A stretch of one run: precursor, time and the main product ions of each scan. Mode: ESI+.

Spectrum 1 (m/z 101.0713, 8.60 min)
101.0712	100
100.0744	15
100.1133	13
100.0934	6

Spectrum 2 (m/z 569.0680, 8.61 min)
282.2768	100
273.1934	88
310.3091	81
352.7995	72
566.5738	69
284.8108	67
567.3756	64
184.8834	63
247.8309	62
244.1652	60
295.9027	56
186.1248	54
244.1448	53
380.2462	53
226.9471	52
270.3004	51
306.2088	48
371.7194	46
286.8488	44
209.0717	43
191.0162	42
516.8488	42
552.7482	41

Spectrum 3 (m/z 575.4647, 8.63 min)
575.4611	100
570.7207	13
573.4943	12
80.9449	10
571.7251	10
572.0590	9
573.4353	8
352.7991	8
444.9868	8
295.2227	8
117.0958	8
186.1227	7
407.1802	7
243.9805	7
141.1613	6
307.1138	6
357.2152	6
275.1934	6
404.9083	6
478.9050	6
157.1221	6
168.0402	6
233.0264	6
573.3652	6
302.8081	5
351.2070	5
429.2905	5
572.5195	5
117.0705	5
314.1375	5
450.1894	5
184.8489	5
361.2568	5
554.4698	5
573.0434	5
184.8889	5

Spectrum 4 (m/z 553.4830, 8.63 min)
550.6307	100
551.6302	51
298.3515	16
117.0899	9
237.2163	6
186.1220	5
263.2346	5
282.2809	5
233.1709	4
264.2426	4
551.5790	4
97.0994	4
550.5519	4
352.8058	3
141.1729	3
296.3281	3
99.0823	3
281.2501	3
550.4888	3
282.9036	3
189.1693	3
108.0871	3
195.1453	3
218.1130	3
139.1451	2
166.1087	2
169.1238	2
291.2074	2
157.1042	2
237.1889	2
284.7640	2
338.3519	2
101.0705	2
159.1375	2
189.0181	2
244.1689	2

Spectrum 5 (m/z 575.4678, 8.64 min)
575.4660	100
573.4941	11
321.2432	9
573.4116	6
184.8908	6
295.2431	6
524.1061	6
409.2503	5
554.5208	5
453.7168	4
163.0595	4
168.0341	4
359.8976	4
573.2698	4
204.0918	4
572.4858	4
137.1054	4
322.2376	4
326.7445	4
467.0076	4
571.3733	4
472.1011	3
276.2071	3
367.3188	3
397.1483	3
572.0674	3
164.1176	3
537.5060	3
162.9079	3
518.1827	3
371.1086	3
378.8271	3
413.3168	3
408.7707	3
117.0875	3
265.2739	3

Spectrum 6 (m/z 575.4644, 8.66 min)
575.4685	100
573.5012	14
321.2422	12
573.3633	10
572.0668	8
295.2168	7
505.4376	7
81.0757	6
554.5518	6
247.0443	6
322.2473	6
216.9248	5
447.7298	5
571.0140	5
225.0699	5
342.7691	5
204.9554	4
283.2647	4
344.8569	4
555.5067	4
377.9966	4
184.8582	4
184.8891	4
540.1833	4
572.3233	4
263.2292	4
282.2746	4
572.3812	4
185.8824	4
546.3000	4
278.1342	3
293.2061	3
404.7372	3
530.8300	3
211.0894	3
281.2456	3

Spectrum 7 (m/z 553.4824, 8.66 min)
550.6307	100
551.6327	63
186.1255	10
175.1300	6
298.3482	5
80.9495	5
255.1537	5
263.2371	5
281.2434	5
221.2294	4
255.2313	4
161.1329	4
551.5527	3
284.8156	3
222.2297	3
83.0886	3
97.1012	3
291.2184	3
551.3591	3
299.3542	3
108.0876	3
81.0309	3
199.1746	3
283.2852	3
97.0848	3
184.8888	3
282.2762	3
330.0032	3
389.2505	3
99.0769	2
84.0834	2
139.1501	2
185.1168	2
193.1470	2
251.0923	2
151.1485	2

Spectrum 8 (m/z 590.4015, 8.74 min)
590.4005	100
587.5464	57
588.5504	27
186.1223	6
117.0916	5
244.1711	3
81.0309	3
352.8058	3
247.8333	2
310.3052	2
184.8909	2
303.1814	2
501.5417	2
400.7621	2
429.2958	2
521.0073	2
157.1040	2
587.4634	2
583.7172	2
588.3879	2

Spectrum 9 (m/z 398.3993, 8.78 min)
398.4038	100
184.8893	90
293.0619	66
98.1038	64
190.9061	64
375.2779	60
284.8053	54
245.0831	52
82.9453	46
83.0479	46
185.8866	46
337.3478	46
396.4627	46
175.1473	42
159.0772	40
285.8099	38
306.2554	38
264.1163	36
329.8834	36
380.2990	34

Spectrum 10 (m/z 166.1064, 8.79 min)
124.0855	100
84.9619	5
125.0890	5
137.0945	4
108.9987	4
150.0861	4
138.1041	3
112.1014	3
84.0462	3
124.0555	3

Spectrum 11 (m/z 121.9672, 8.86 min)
121.9654	100
122.0743	19
122.0453	11
122.0975	7

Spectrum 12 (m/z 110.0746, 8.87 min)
110.0729	100
88.0038	91
97.0097	91
106.0123	42
87.0062	16
91.8763	15
100.0153	10

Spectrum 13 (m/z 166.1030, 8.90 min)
124.0855	100
84.0456	11
150.0677	9
125.0832	8
148.0894	8
149.0830	6
123.0913	6
82.9486	5
149.0629	5
82.0257	4
85.0654	4
125.0616	4

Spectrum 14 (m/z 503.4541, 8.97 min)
503.4577	100
184.8878	21
388.8525	19
501.3623	18
252.8812	14
457.2750	14
432.8671	13
284.8199	11
185.0904	11
501.2651	11
320.8626	10
465.3262	10
168.0760	9
278.8293	9
240.1570	9
334.9178	9
268.0968	8
414.7764	8
192.9002	8
193.1447	8
211.0011	7
185.8825	7
285.8076	7
156.0457	6
188.0838	6
284.7853	6
286.8156	6
386.8812	6
171.0408	6
304.8107	6
107.9631	6
132.9900	6
165.0647	6
476.9536	6
501.3224	6
325.8686	5

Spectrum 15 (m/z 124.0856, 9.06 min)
124.0865	100
83.0601	2
84.0580	1
82.0658	1

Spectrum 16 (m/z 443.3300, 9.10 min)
443.3324	100
352.0952	7
111.0434	7
399.2325	6
272.9812	6
149.1327	6
140.0658	6
305.2169	6
226.9496	5
329.1050	5
99.1155	5
113.1294	4
121.0660	4
408.2508	4
438.8650	4
237.1121	4
260.0058	4
379.3266	4
398.9949	4
441.1925	4
441.2282	4
440.8400	4
238.9084	4
327.0895	4
384.2806	4
107.9635	4
125.1304	4
250.2224	4
376.9495	4
401.2445	4
219.0029	3
342.7761	3
399.1934	3
424.1793	3
208.8919	3
333.1717	3

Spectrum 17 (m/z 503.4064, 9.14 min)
503.4106	100
90.9778	10
390.8629	9
336.8137	7
170.0355	7
223.0589	6
501.2590	6
501.3324	6
133.0995	6
352.8135	6
269.8701	5
184.8909	5
401.8445	5
190.8997	5
300.7821	5
337.2401	5
426.8280	5
342.1732	5
501.4081	5
162.9930	4
175.1420	4
300.7607	4
80.9489	4
346.7937	4
375.1283	4
107.9622	4
320.8609	4
353.8350	4
442.9693	4
152.0078	4
223.1680	4
243.8501	4
342.7632	4
418.8913	4
443.2173	4
452.9805	4

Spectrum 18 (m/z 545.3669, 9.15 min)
545.3677	100
206.8967	34
536.8059	34
219.0433	31
243.9302	26
285.8143	26
121.1008	24
261.1708	24
184.8990	23
309.1701	22
330.0249	21
135.0065	20
137.0552	20
254.9871	18
277.9973	18
182.1560	17
284.8115	17
542.4471	17
120.9851	16
272.8453	16
377.1970	16
184.9833	15
229.0627	15
298.3501	15
395.3437	15
396.9654	15
420.4309	15
543.4692	15
323.8618	15
510.4630	15
140.0596	14
283.8204	14
378.9856	14
463.3499	13
504.3380	13
538.3869	13

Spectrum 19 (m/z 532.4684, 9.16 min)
532.4733	100
226.9494	34
530.3615	8
175.1425	6
104.0100	5
158.9634	5
138.0630	5
371.0517	5
334.3167	5
335.2252	5
360.9871	5
128.0394	4
199.1299	4
284.8111	4
145.9920	4
529.3718	4
90.9785	4
162.9522	4
163.1233	4
381.8018	4
478.5513	4
487.7777	4
529.4568	4
529.7798	4
203.9138	4
296.9032	4
478.2865	4
530.7908	4
133.0848	3
302.8244	3
426.7940	3
216.9274	3
450.9830	3
300.9831	3
362.9267	3
385.2839	3

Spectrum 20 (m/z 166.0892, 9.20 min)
124.0863	100
125.0856	20
148.0870	19
125.0725	14
163.0459	8
137.0828	8
83.0606	6
137.1061	6
149.0703	6
121.0549	6
138.0999	5
150.0618	4

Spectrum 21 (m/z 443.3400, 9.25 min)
443.3365	100
441.3016	18
399.2467	13
226.9508	12
372.7706	9
159.9698	9
304.9800	9
376.9142	9
400.2478	8
231.9498	7
404.9855	7
181.0973	7
199.0222	7
202.0409	7
206.0434	7
260.8354	7
350.1210	7
376.9654	7
234.0243	6
354.2827	6
385.1755	6
281.1841	6
373.1680	5
441.1884	5
126.0273	5
224.8890	5
263.9332	5
271.1209	5
441.2226	5
162.9113	4
206.2000	4
331.9425	4
333.1050	4
314.8622	4
377.1932	4

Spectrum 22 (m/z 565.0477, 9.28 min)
565.0474	100
226.9520	97
310.3076	88
282.2834	72
563.3711	69
311.3144	51
562.3302	43
562.4378	42
430.9156	30
80.9457	28
401.1695	27
562.3882	24
251.9007	23
101.0771	23
158.9625	23
264.2108	22
563.4946	22
563.4568	21
169.0393	21
284.8121	21
561.3201	20
281.2968	19
516.3292	19
165.1676	18
305.0240	18
352.8002	18
353.0767	18
147.0134	18
299.3141	18
309.3380	18
204.9286	17
362.9346	17
244.9612	16
486.9587	16
294.9398	15
219.0232	14

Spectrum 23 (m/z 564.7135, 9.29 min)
564.7184	100
226.9527	49
282.2783	39
264.2695	37
158.9639	24
562.3290	19
310.3084	18
562.4414	17
544.5125	17
561.3189	15
561.5014	11
265.2713	11
352.8080	10
299.3102	9
562.3682	9
283.2818	9
550.5303	9
309.3216	8
311.3071	8
90.9778	7
562.5612	7
191.0182	7
561.3945	7
82.9445	7
161.0205	6
264.1102	6
326.8715	6
186.1256	6
157.0392	6
562.0604	6
561.8501	6
329.9398	5
546.5283	5
140.0669	5
220.9570	5
316.2885	5

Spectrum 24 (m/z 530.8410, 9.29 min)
226.9514	100
158.9650	38
190.9027	27
184.8930	12
284.8236	10
435.3846	10
471.0891	9
191.0167	9
179.1761	9
191.9040	9
206.8911	8
207.1779	8
90.9742	8
113.1337	7
190.9845	7
463.8148	7
317.1115	7
95.0844	7
482.9472	7
170.0324	6
462.2210	6
360.2137	6
384.7690	6
159.9677	6
162.9977	6
319.8784	6
320.9665	6
400.6750	6
498.3924	6
141.1662	6
156.9842	6
222.9846	6
316.9602	6
193.9094	5
224.0462	5
274.9573	5

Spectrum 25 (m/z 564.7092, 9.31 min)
264.2696	100
544.5067	67
564.7117	50
545.5152	48
561.3156	47
226.9506	45
562.4440	37
282.2816	34
158.9684	28
310.3106	26
90.9742	17
253.2704	16
265.2676	16
184.8839	15
241.8247	12
515.3409	12
227.9485	12
358.9621	11
562.3522	11
151.9621	11
283.2862	11
284.8093	11
235.1616	10
170.1574	10
445.2230	9
518.1753	9
548.8043	9
199.9909	9
352.8027	9
412.9433	9
498.4017	9
309.3287	8
334.2404	8
544.1158	8
158.1747	8
177.1219	8

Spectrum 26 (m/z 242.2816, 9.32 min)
242.2836	100
85.1004	10
136.0068	7
113.1338	7
175.0316	6
90.9748	5
215.0925	5
176.9716	5
184.8956	5
214.1223	5
195.9665	4
200.1176	4

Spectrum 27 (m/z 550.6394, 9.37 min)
264.2675	100
298.3452	85
536.5035	49
547.3796	21
216.9257	20
252.2677	18
537.5155	15
132.9256	15
547.3502	15
256.2744	14
299.3443	14
347.8753	14
282.2751	12
218.9173	12
536.4567	12
299.3637	11
521.1007	11
263.2057	10
215.9886	10
319.1562	10
549.1074	9
167.1088	9
229.9075	9
233.0320	9
252.0091	9
400.3501	9
547.4908	9
548.6078	9
314.2758	8
398.0542	8
498.2994	8
90.9767	8
195.0233	8
198.0683	8
107.9652	7
549.0103	7

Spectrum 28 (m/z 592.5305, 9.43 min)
592.5220	100
589.5581	20
590.3829	16
331.9460	12
589.4153	12
216.9152	11
209.0856	10
458.9158	10
590.4740	10
246.0209	9
252.9683	9
286.9946	9
527.4044	9
168.0399	8
590.4338	8
125.1295	8
277.9939	8
309.3199	8
312.3206	8
545.3595	8
353.8565	8
444.1311	8
101.0600	7
240.9781	7
243.1548	7
374.1940	7
590.0522	7
179.0584	7
299.1913	7
323.9128	7
235.1287	7
255.1239	7
245.1135	6
294.9581	6
311.2996	6
408.9405	6

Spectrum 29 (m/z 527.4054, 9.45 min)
527.4056	100
327.2260	33
245.1506	32
190.9006	32
250.2554	26
251.2518	15
525.4357	13
264.2742	13
509.3987	13
525.2758	12
287.1861	12
190.0198	10
284.3262	10
330.2266	10
150.9346	9
525.0519	9
90.9745	9
307.0086	9
285.7899	8
327.1694	8
460.9813	8
158.9639	8
164.9117	8
265.2778	8
489.5001	8
101.0675	7
246.1532	7
357.1740	7
525.0296	7
525.8190	7
238.2595	7
251.1207	7
524.2821	7
436.9336	6
207.0966	6
489.0125	6

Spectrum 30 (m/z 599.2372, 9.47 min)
321.2419	100
232.9075	66
528.4035	65
146.9137	60
230.9013	60
263.2350	59
184.8898	58
529.4067	55
295.2208	49
162.9015	42
255.2346	36
139.1492	34
330.2452	32
164.9241	31
293.1981	30
367.1988	30
147.9142	29
548.2781	28
185.8851	27
277.2203	27
597.5235	27
597.4506	26
583.4643	25
597.2495	25
121.0965	24
145.9885	24
228.9943	23
230.8798	23
234.9147	23
283.2602	23
183.1477	22
310.2325	22
321.2122	22
144.9217	21
255.1196	21
282.2525	21

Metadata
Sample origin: Homo sapiens
Acquired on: impact
Method: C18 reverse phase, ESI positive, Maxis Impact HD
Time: day 18
Material: feces
Clinical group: healthy
Extract: ethanol-water (9:1)
Project: Malawi Legume Study
Tags: Stool, metabolomics
